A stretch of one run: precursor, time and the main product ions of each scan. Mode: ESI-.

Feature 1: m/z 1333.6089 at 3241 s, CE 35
| m/z | rel. int. |
|---|---|
| 815.404 | 64 |
| 833.326 | 42 |
| 835.138 | 32 |
| 891.853 | 34 |
| 989.308 | 33 |
| 1023.630 | 30 |
| 1169.490 | 100 |
| 1187.590 | 60 |
| 1203.997 | 45 |
| 1229.581 | 52 |
| 1249.438 | 19 |
| 1263.483 | 33 |
| 1264.554 | 43 |
| 1291.500 | 87 |
| 1300.483 | 29 |
| 1306.509 | 31 |
| 1311.881 | 24 |
| 1315.626 | 68 |

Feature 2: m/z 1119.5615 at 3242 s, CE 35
| m/z | rel. int. |
|---|---|
| 619.215 | 35 |
| 702.183 | 21 |
| 747.692 | 17 |
| 759.275 | 57 |
| 777.419 | 49 |
| 795.289 | 36 |
| 817.945 | 28 |
| 895.606 | 54 |
| 939.893 | 17 |
| 947.305 | 14 |
| 956.121 | 15 |
| 957.684 | 88 |
| 987.837 | 19 |
| 1057.755 | 22 |
| 1059.291 | 21 |
| 1099.807 | 49 |
| 1101.344 | 100 |
| 1101.961 | 16 |

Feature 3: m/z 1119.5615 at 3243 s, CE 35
| m/z | rel. int. |
|---|---|
| 563.473 | 49 |
| 759.502 | 100 |
| 760.745 | 21 |
| 777.335 | 40 |
| 778.385 | 42 |
| 895.349 | 29 |
| 956.698 | 33 |
| 957.691 | 54 |
| 958.672 | 49 |
| 971.431 | 15 |
| 990.784 | 51 |
| 993.689 | 41 |
| 1058.427 | 38 |
| 1061.528 | 28 |
| 1070.192 | 16 |
| 1091.440 | 13 |
| 1101.227 | 19 |
| 1102.474 | 31 |

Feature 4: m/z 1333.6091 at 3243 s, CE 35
| m/z | rel. int. |
|---|---|
| 537.453 | 19 |
| 761.152 | 11 |
| 824.571 | 9 |
| 863.770 | 19 |
| 897.892 | 12 |
| 983.731 | 25 |
| 999.290 | 16 |
| 1041.356 | 25 |
| 1105.668 | 30 |
| 1187.526 | 81 |
| 1229.428 | 22 |
| 1231.675 | 13 |
| 1273.484 | 34 |
| 1274.630 | 14 |
| 1291.424 | 100 |
| 1306.634 | 19 |
| 1312.387 | 11 |
| 1315.961 | 31 |

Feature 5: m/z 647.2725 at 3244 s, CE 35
| m/z | rel. int. |
|---|---|
| 335.225 | 2 |
| 416.417 | 2 |
| 460.315 | 15 |
| 492.243 | 100 |
| 513.493 | 2 |
| 530.403 | 2 |
| 555.190 | 4 |
| 557.332 | 6 |
| 571.411 | 2 |
| 572.375 | 26 |
| 573.431 | 14 |
| 589.233 | 36 |
| 599.378 | 24 |
| 604.217 | 2 |
| 615.653 | 3 |
| 616.330 | 29 |
| 617.280 | 100 |
| 631.275 | 68 |

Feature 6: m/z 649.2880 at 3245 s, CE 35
| m/z | rel. int. |
|---|---|
| 335.250 | 1 |
| 416.369 | 1 |
| 434.302 | 1 |
| 460.315 | 14 |
| 480.487 | 1 |
| 492.353 | 100 |
| 513.393 | 3 |
| 555.425 | 3 |
| 557.337 | 6 |
| 571.543 | 2 |
| 572.435 | 14 |
| 573.393 | 9 |
| 589.328 | 36 |
| 599.422 | 25 |
| 616.299 | 16 |
| 617.346 | 86 |
| 631.294 | 64 |

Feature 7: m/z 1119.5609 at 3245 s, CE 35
| m/z | rel. int. |
|---|---|
| 453.682 | 23 |
| 647.429 | 14 |
| 688.565 | 30 |
| 734.723 | 19 |
| 759.491 | 27 |
| 778.559 | 15 |
| 895.197 | 20 |
| 896.722 | 33 |
| 939.431 | 42 |
| 945.223 | 17 |
| 957.313 | 25 |
| 958.235 | 36 |
| 990.839 | 52 |
| 1057.925 | 18 |
| 1058.850 | 29 |
| 1100.537 | 20 |
| 1101.791 | 48 |
| 1102.578 | 100 |

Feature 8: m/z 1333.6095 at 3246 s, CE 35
| m/z | rel. int. |
|---|---|
| 434.117 | 9 |
| 669.326 | 10 |
| 926.427 | 11 |
| 1001.495 | 11 |
| 1025.476 | 27 |
| 1086.631 | 26 |
| 1135.371 | 10 |
| 1145.638 | 22 |
| 1169.513 | 32 |
| 1187.533 | 27 |
| 1215.008 | 29 |
| 1263.550 | 12 |
| 1273.594 | 56 |
| 1288.350 | 9 |
| 1290.237 | 20 |
| 1291.545 | 100 |
| 1306.061 | 11 |
| 1316.081 | 31 |

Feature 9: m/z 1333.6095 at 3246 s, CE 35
| m/z | rel. int. |
|---|---|
| 783.664 | 14 |
| 815.683 | 19 |
| 879.249 | 23 |
| 952.421 | 15 |
| 988.710 | 17 |
| 1007.545 | 24 |
| 1024.535 | 28 |
| 1041.832 | 22 |
| 1065.489 | 31 |
| 1169.524 | 34 |
| 1170.290 | 23 |
| 1187.556 | 100 |
| 1272.861 | 20 |
| 1273.950 | 23 |
| 1287.505 | 25 |
| 1292.810 | 16 |
| 1315.531 | 56 |
| 1316.570 | 51 |

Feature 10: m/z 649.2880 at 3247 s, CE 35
| m/z | rel. int. |
|---|---|
| 460.296 | 10 |
| 461.383 | 8 |
| 492.284 | 100 |
| 493.291 | 57 |
| 513.360 | 2 |
| 556.351 | 2 |
| 557.393 | 4 |
| 558.360 | 3 |
| 573.386 | 5 |
| 574.359 | 5 |
| 589.294 | 33 |
| 590.324 | 22 |
| 599.392 | 19 |
| 600.435 | 17 |
| 617.328 | 78 |
| 618.356 | 58 |
| 631.305 | 55 |
| 632.386 | 39 |

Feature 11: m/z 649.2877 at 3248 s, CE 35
| m/z | rel. int. |
|---|---|
| 335.195 | 1 |
| 416.421 | 1 |
| 434.332 | 1 |
| 460.235 | 13 |
| 492.266 | 100 |
| 513.396 | 2 |
| 555.475 | 3 |
| 557.372 | 6 |
| 572.389 | 7 |
| 573.382 | 5 |
| 589.306 | 35 |
| 599.380 | 26 |
| 616.488 | 9 |
| 617.416 | 80 |
| 631.287 | 62 |

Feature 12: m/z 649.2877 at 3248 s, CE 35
| m/z | rel. int. |
|---|---|
| 460.235 | 10 |
| 461.293 | 12 |
| 492.291 | 100 |
| 493.252 | 93 |
| 513.435 | 2 |
| 556.427 | 2 |
| 557.385 | 4 |
| 558.408 | 6 |
| 573.439 | 6 |
| 574.401 | 4 |
| 589.307 | 30 |
| 590.315 | 34 |
| 599.304 | 15 |
| 600.317 | 27 |
| 617.347 | 62 |
| 618.416 | 96 |
| 631.327 | 47 |
| 632.261 | 63 |

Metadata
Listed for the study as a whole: food metagenome, blank sample
Mass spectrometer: LTQ-FT (Thermo Fisher Scientific)
Sample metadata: organism: food metagenome; food: Tofu
Study: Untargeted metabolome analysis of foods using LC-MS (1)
